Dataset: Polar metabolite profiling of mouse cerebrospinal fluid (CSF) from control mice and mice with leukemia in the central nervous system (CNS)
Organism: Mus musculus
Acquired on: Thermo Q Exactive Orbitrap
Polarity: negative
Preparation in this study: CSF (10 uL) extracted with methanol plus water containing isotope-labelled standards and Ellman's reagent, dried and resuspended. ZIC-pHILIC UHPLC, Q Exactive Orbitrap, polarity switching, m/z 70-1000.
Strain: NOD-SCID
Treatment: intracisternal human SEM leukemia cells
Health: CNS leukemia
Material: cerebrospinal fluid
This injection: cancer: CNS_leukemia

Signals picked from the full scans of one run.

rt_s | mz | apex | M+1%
6 | 127.004 | 5.4e5 | -
11 | 109.041 | 8.5e5 | -
15 | 88.004 | 9.5e5 | -
21 | 129.019 | 2.3e6 | -
23 | 123.902 | 9.2e5 | -
27 | 124.040 | 1.1e6 | -
45 | 89.024 | 2.7e6 | -
53 | 75.009 | 1.2e6 | -
57 | 75.009 | 1.2e6 | -
57 | 123.056 | 8.6e5 | -
65 | 75.009 | 1.1e6 | -
75 | 75.009 | 1.1e6 | -
76 | 128.035 | 2.6e6 | -
80 | 109.041 | 7.0e5 | -
80 | 111.009 | 5.4e5 | -
81 | 80.965 | 1.5e6 | -
81 | 123.056 | 7.8e5 | -
88 | 123.056 | 7.3e5 | -
96 | 128.035 | 2.6e6 | -
96 | 135.056 | 4.7e5 | -
99 | 165.041 | 8.3e5 | -
99 | 239.060 | 5.7e5 | -
104 | 362.971 | 7.5e5 | -
104 | 325.185 | 3.0e6 | 23
104 | 435.959 | 2.9e6 | -
104 | 318.980 | 8.1e5 | -
104 | 412.966 | 6.7e5 | -
105 | 689.156 | 3.2e6 | -
105 | 691.154 | 5.5e5 | -
105 | 312.973 | 4.3e5 | -
106 | 265.148 | 5.1e6 | -
106 | 737.175 | 1.0e6 | -
106 | 422.764 | 9.4e5 | -
107 | 375.250 | 1.6e6 | -
107 | 298.157 | 4.9e6 | -
107 | 722.164 | 3.6e6 | -
107 | 123.999 | 2.0e6 | -
107 | 506.979 | 1.9e6 | -
107 | 690.159 | 1.3e6 | -
107 | 268.983 | 1.0e6 | -
